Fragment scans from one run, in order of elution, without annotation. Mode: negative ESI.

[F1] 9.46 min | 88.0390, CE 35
{"msms": [[58.9799, 119], [59.0181, 126], [65.9661, 131], [79.0003, 124], [79.0626, 160], [88.0392, 999]]}

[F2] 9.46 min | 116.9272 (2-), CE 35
{"msms": [[55.8543, 14], [57.0333, 21], [60.9919, 14], [66.7326, 13], [66.9665, 12], [73.0283, 78], [79.6562, 12], [83.8391, 13], [90.0085, 103], [98.0958, 13], [99.9247, 168], [110.4265, 14], [113.1040, 14], [116.9273, 999], [134.9807, 63], [152.9700, 40], [184.5338, 13], [191.5380, 13], [214.3844, 13], [215.1130, 14]]}

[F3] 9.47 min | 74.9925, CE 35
{"msms": [[59.9661, 9], [74.9926, 999]]}

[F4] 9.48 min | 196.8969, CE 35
{"msms": [[74.9926, 29], [78.9176, 421], [80.9156, 999], [140.9644, 30], [160.8407, 30], [162.8380, 56], [196.8971, 106]]}

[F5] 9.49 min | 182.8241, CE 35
{"msms": [[76.9902, 7], [78.9176, 577], [80.9156, 599], [143.0481, 6], [156.0560, 9], [182.8242, 999]]}

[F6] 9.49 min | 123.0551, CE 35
{"msms": [[58.0287, 133], [60.0414, 56], [64.0180, 97], [65.0133, 129], [72.9661, 66], [72.9771, 60], [81.0446, 916], [82.0285, 308], [91.9282, 61], [95.0130, 54], [96.0444, 87], [123.0552, 999]]}

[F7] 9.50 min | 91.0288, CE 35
{"msms": [[50.0024, 206], [59.9661, 27], [64.0181, 51], [65.0134, 26], [74.9896, 220], [75.9609, 29], [91.0290, 999]]}

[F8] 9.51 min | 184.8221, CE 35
{"msms": [[80.9156, 999], [184.8222, 901]]}

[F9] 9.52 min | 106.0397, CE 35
{"msms": [[54.9020, 6], [59.9953, 32], [60.9127, 8], [64.0180, 122], [65.0133, 135], [72.9132, 7], [80.0458, 7], [87.9234, 7], [106.0399, 999]]}

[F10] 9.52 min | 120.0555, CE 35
{"msms": [[61.9871, 43], [65.0133, 26], [79.0289, 40], [80.9156, 33], [93.0083, 17], [110.9845, 17], [120.0556, 999]]}

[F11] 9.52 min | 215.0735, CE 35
{"msms": [[65.9570, 111], [66.9648, 230], [78.9176, 78], [80.9155, 91], [92.0492, 21], [93.0526, 40], [132.9832, 11], [134.8641, 53], [136.8617, 18], [138.0388, 28], [139.0419, 20], [142.9965, 36], [143.9996, 59], [144.0080, 56], [147.0998, 78], [148.9608, 26], [149.1154, 138], [158.0072, 17], [159.0106, 27], [171.0189, 13], [172.0032, 10], [215.0735, 999]]}

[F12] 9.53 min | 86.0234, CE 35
{"msms": [[77.0736, 106], [86.0235, 999]]}

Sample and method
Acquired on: Q Exactive
Sample: setting: Puget Sound seawater, 8 m depth, summer; dose: 90 nM; material: marine particulate matter on filter; treatment: 13C7,15N-labelled homarine; latitude and longitude as deposited: 48.15 N, 123.01 W; method: HILIC negative mode DDA; time: 0 hours
Project: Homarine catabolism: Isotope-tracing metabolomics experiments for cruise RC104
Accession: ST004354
